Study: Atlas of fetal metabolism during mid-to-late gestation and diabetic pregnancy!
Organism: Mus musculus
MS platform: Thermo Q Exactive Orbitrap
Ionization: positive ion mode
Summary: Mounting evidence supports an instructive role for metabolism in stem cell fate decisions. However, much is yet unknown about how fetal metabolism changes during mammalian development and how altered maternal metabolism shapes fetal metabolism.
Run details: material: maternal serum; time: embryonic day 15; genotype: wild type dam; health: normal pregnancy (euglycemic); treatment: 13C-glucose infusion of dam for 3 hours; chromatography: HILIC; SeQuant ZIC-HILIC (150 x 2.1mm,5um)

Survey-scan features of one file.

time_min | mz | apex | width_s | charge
11.92 | 447.0318 | 2.4e4 | 34 | -
11.92 | 317.2169 | 2.3e4 | 31 | -
11.92 | 112.0756 | 2.3e4 | 31 | -
11.92 | 207.0914 | 2.2e4 | 41 | -
11.92 | 483.2857 | 2.1e4 | 17 | -
11.92 | 380.1807 | 1.7e4 | 27 | -
11.92 | 515.1599 | 1.7e4 | 20 | -
11.92 | 505.2677 | 1.4e4 | 14 | -
11.92 | 170.0910 | 1.2e4 | 17 | -
11.92 | 615.1184 | 1.1e4 | 24 | -
11.92 | 165.1132 | 9.6e3 | 41 | -
11.92 | 212.1364 | 8.9e3 | 44 | -
11.98 | 147.1171 | 1.9e5 | 27 | -
11.98 | 391.1838 | 1.2e5 | 27 | 1
11.98 | 475.1675 | 5.7e4 | 24 | -
11.98 | 207.0500 | 4.6e4 | 38 | -
11.98 | 130.0466 | 4.4e4 | 14 | -
11.98 | 212.0134 | 3.6e4 | 61 | -
11.98 | 130.1015 | 2.4e4 | 27 | -
11.98 | 169.0352 | 2.1e4 | 24 | -
11.98 | 225.0894 | 1.6e4 | 31 | -
11.98 | 493.1778 | 1.4e4 | 20 | -
11.98 | 501.1640 | 1.3e4 | 20 | -
11.98 | 397.1904 | 1.3e4 | 20 | -
11.98 | 527.2492 | 1.3e4 | 17 | -
11.98 | 431.0103 | 1.2e4 | 35 | -
11.98 | 111.0553 | 1.1e4 | 306 | -
11.98 | 416.0264 | 1.0e4 | 35 | -
11.98 | 595.1247 | 9.6e3 | 14 | -
12.03 | 174.1233 | 5.5e4 | 20 | -
12.03 | 413.1641 | 4.8e4 | 31 | -
12.03 | 173.1089 | 4.3e4 | 48 | -
12.03 | 169.1219 | 2.2e4 | 263 | -
12.03 | 169.0365 | 2.0e4 | 34 | -
12.03 | 130.0911 | 1.6e4 | 24 | -
12.03 | 402.1628 | 1.5e4 | 58 | -
12.03 | 168.0684 | 1.1e4 | 94 | -
12.03 | 291.0777 | 9.8e3 | 21 | -
12.03 | 525.0088 | 9.0e3 | 31 | -
12.09 | 147.0974 | 4.3e4 | 31 | -
12.09 | 369.0547 | 3.9e4 | 34 | -
12.09 | 289.0428 | 2.1e4 | 41 | -
12.09 | 169.1172 | 1.8e4 | 27 | -
12.09 | 351.0442 | 1.3e4 | 34 | -
12.14 | 267.0611 | 5.2e4 | 41 | -
12.14 | 347.0728 | 2.6e4 | 45 | -
12.14 | 273.0672 | 2.0e4 | 34 | -
12.14 | 469.0136 | 2.0e4 | 48 | -
12.14 | 128.0704 | 1.6e4 | 273 | -
12.14 | 285.0682 | 1.3e4 | 48 | -
12.14 | 212.0809 | 1.1e4 | 38 | -
12.20 | 171.1373 | 1.6e4 | 242 | -
12.20 | 195.0907 | 1.2e4 | 38 | -
12.20 | 427.0388 | 1.0e4 | 21 | -
12.20 | 449.0208 | 1.0e4 | 14 | -
12.20 | 290.2678 | 9.5e3 | 245 | -
12.26 | 231.0685 | 2.6e4 | 102 | -
12.26 | 177.1115 | 1.3e4 | 239 | -
12.32 | 70.0649 | 4.4e4 | 14 | -
12.32 | 193.1330 | 1.1e4 | 197 | -
12.32 | 238.0007 | 8.1e3 | 37 | -
12.38 | 175.0552 | 1.3e5 | 21 | -
12.38 | 175.1309 | 6.1e4 | 30 | -
12.38 | 175.0831 | 2.0e4 | 24 | -
12.38 | 191.1273 | 9.3e3 | 30 | -
12.43 | 386.2052 | 2.5e5 | 23 | 1
12.43 | 349.2292 | 2.1e5 | 17 | 1
12.43 | 158.0920 | 1.6e5 | 27 | 1
12.43 | 219.1080 | 1.0e5 | 27 | 1
12.43 | 178.1284 | 7.3e4 | 27 | -
12.43 | 343.2050 | 6.4e4 | 23 | -
12.43 | 213.0740 | 5.0e4 | 30 | -
12.43 | 365.1869 | 4.2e4 | 23 | -
12.43 | 130.0972 | 3.9e4 | 27 | -
12.43 | 389.1263 | 2.7e4 | 23 | -
12.43 | 179.0899 | 2.2e4 | 27 | -
12.43 | 295.0672 | 2.0e4 | 17 | -
12.43 | 317.0584 | 1.7e4 | 33 | -
12.43 | 375.0793 | 1.6e4 | 17 | -
12.43 | 147.0889 | 1.6e4 | 20 | -
12.43 | 223.0957 | 1.3e4 | 319 | -
12.43 | 157.1081 | 1.3e4 | 27 | -
12.43 | 174.1273 | 9.5e3 | 322 | -
12.43 | 246.1328 | 9.0e3 | 30 | -
12.49 | 175.1264 | 2.3e5 | 30 | -
12.49 | 175.1248 | 1.5e5 | 34 | -
12.49 | 219.0821 | 1.1e5 | 30 | 1
12.49 | 371.2111 | 1.1e5 | 20 | -
12.49 | 175.1287 | 1.1e5 | 23 | -
12.49 | 175.0868 | 6.8e4 | 17 | -
12.49 | 295.0766 | 4.5e4 | 27 | -
12.49 | 253.0954 | 2.3e4 | 40 | -
12.49 | 235.0559 | 1.9e4 | 23 | -
12.49 | 393.1926 | 1.5e4 | 13 | -
12.49 | 475.0373 | 1.5e4 | 23 | -
12.49 | 408.1870 | 1.5e4 | 20 | -
12.49 | 180.0737 | 1.3e4 | 13 | -
12.49 | 190.0493 | 1.2e4 | 322 | -
12.49 | 90.0916 | 1.1e4 | 245 | -
12.49 | 212.0739 | 1.1e4 | 40 | -
12.49 | 115.0754 | 1.1e4 | 242 | -
12.49 | 87.0787 | 1.0e4 | 23 | -
12.49 | 158.0958 | 9.2e3 | 239 | -
12.49 | 200.1184 | 9.1e3 | 16 | -
12.54 | 175.1781 | 2.8e5 | 16 | 1
12.54 | 175.1350 | 9.9e4 | 27 | -
12.54 | 175.1059 | 6.8e4 | 23 | -
12.54 | 212.1269 | 3.9e4 | 75 | -
12.54 | 201.1152 | 2.8e4 | 23 | -
12.54 | 200.1831 | 1.0e4 | 235 | -
12.54 | 215.1633 | 9.9e3 | 325 | -
12.54 | 212.1156 | 9.1e3 | 27 | -
12.54 | 311.0340 | 7.8e3 | 33 | -
12.60 | 175.1005 | 8.2e4 | 20 | -
12.60 | 172.1157 | 4.6e4 | 252 | -
12.60 | 113.0597 | 1.2e4 | 263 | -
12.60 | 106.0864 | 1.1e4 | 277 | -
12.60 | 282.2205 | 1.1e4 | 249 | -
12.60 | 186.1118 | 9.8e3 | 225 | -
12.65 | 175.1454 | 2.4e5 | 14 | -
12.65 | 175.0956 | 1.9e5 | 34 | -
12.65 | 174.1120 | 1.5e4 | 280 | -
12.65 | 279.1005 | 1.1e4 | 215 | -
12.65 | 201.1590 | 9.0e3 | 232 | -
12.65 | 331.0434 | 6.5e3 | 65 | -
12.71 | 673.2266 | 8.8e3 | 145 | -
12.77 | 175.0548 | 1.2e5 | 17 | -
12.77 | 212.1768 | 3.5e4 | 74 | -
12.77 | 416.0262 | 7.3e3 | 48 | -
12.82 | 175.0596 | 7.2e4 | 27 | -
12.82 | 189.2030 | 4.0e4 | 24 | -
12.82 | 189.1250 | 3.5e4 | 30 | -
12.82 | 189.1224 | 1.7e4 | 37 | -
12.82 | 189.0981 | 1.4e4 | 24 | -
12.82 | 189.1479 | 1.3e4 | 48 | -
12.82 | 142.1223 | 6.9e3 | 202 | -
12.88 | 211.1160 | 7.7e4 | 24 | 1
12.88 | 190.1312 | 7.0e4 | 27 | -
12.88 | 212.0632 | 3.2e4 | 30 | -
12.88 | 400.2214 | 2.2e4 | 24 | -
12.88 | 309.0926 | 1.4e4 | 30 | -
12.88 | 233.1235 | 1.3e4 | 20 | -
12.88 | 173.1165 | 9.9e3 | 199 | -
12.88 | 122.0599 | 9.0e3 | 205 | -
12.88 | 392.2859 | 8.6e3 | 209 | -
12.94 | 189.1626 | 4.6e4 | 17 | -
12.94 | 144.1128 | 2.9e4 | 27 | -
12.94 | 233.0978 | 1.8e4 | 24 | -
12.94 | 189.1466 | 1.5e4 | 47 | -
12.94 | 172.1076 | 9.8e3 | 24 | -
12.94 | 324.8977 | 9.6e3 | 86 | -
12.94 | 184.1329 | 9.4e3 | 205 | -
12.94 | 173.1360 | 8.7e3 | 222 | -
12.94 | 184.9656 | 8.5e3 | 65 | -
12.99 | 189.0636 | 2.9e4 | 31 | -
12.99 | 313.9821 | 2.7e4 | 149 | -
12.99 | 146.9800 | 1.6e4 | 270 | -
12.99 | 380.8931 | 1.0e4 | 83 | -
13.04 | 401.2462 | 9.0e3 | 215 | -
13.04 | 300.9274 | 8.8e3 | 69 | -
13.04 | 262.9426 | 7.2e3 | 107 | -
13.04 | 342.1686 | 6.2e3 | 185 | -
13.04 | 201.1229 | 6.0e3 | 104 | -
13.04 | 135.0802 | 5.8e3 | 27 | -
13.10 | 318.9375 | 2.2e4 | 153 | -
13.10 | 295.9719 | 1.0e4 | 104 | -
13.10 | 155.0785 | 9.3e3 | 41 | -
13.10 | 344.8906 | 6.6e3 | 35 | -
13.10 | 421.3203 | 6.3e3 | 87 | -
13.16 | 391.9591 | 2.6e4 | 135 | -
13.16 | 396.9144 | 2.3e4 | 167 | -
13.16 | 395.9180 | 8.8e3 | 122 | -
13.16 | 402.8738 | 8.6e3 | 128 | -
13.16 | 280.9341 | 8.4e3 | 72 | -
13.16 | 390.9626 | 7.8e3 | 121 | -
13.16 | 434.0369 | 7.8e3 | 139 | -
13.16 | 148.0963 | 7.3e3 | 205 | -
13.21 | 212.0571 | 1.7e4 | 14 | -
13.21 | 130.0497 | 1.2e4 | 266 | -
13.21 | 189.2038 | 9.7e3 | 31 | -
13.21 | 312.9856 | 8.4e3 | 62 | -
13.21 | 167.1062 | 8.0e3 | 188 | -
13.21 | 115.0947 | 5.6e3 | 38 | -
13.27 | 175.1807 | 3.6e4 | 42 | -
13.27 | 244.9320 | 1.5e4 | 195 | -
13.27 | 123.0552 | 1.3e4 | 325 | -
13.27 | 302.9159 | 9.4e3 | 72 | -
13.27 | 257.1679 | 9.4e3 | 215 | -
13.33 | 158.9215 | 1.1e4 | 198 | -
13.33 | 320.9263 | 6.7e3 | 21 | -
13.39 | 212.1299 | 3.6e4 | 72 | -
13.39 | 400.8862 | 2.9e4 | 160 | -
13.39 | 176.9611 | 1.2e4 | 176 | -
13.39 | 160.1327 | 9.4e3 | 219 | -
13.39 | 186.9114 | 6.5e3 | 24 | -
13.39 | 243.9356 | 5.9e3 | 24 | -
13.39 | 192.0794 | 5.1e3 | 38 | -
13.44 | 322.9090 | 2.4e4 | 170 | -
13.44 | 212.0754 | 9.9e3 | 42 | -
13.44 | 244.1170 | 7.1e3 | 181 | -
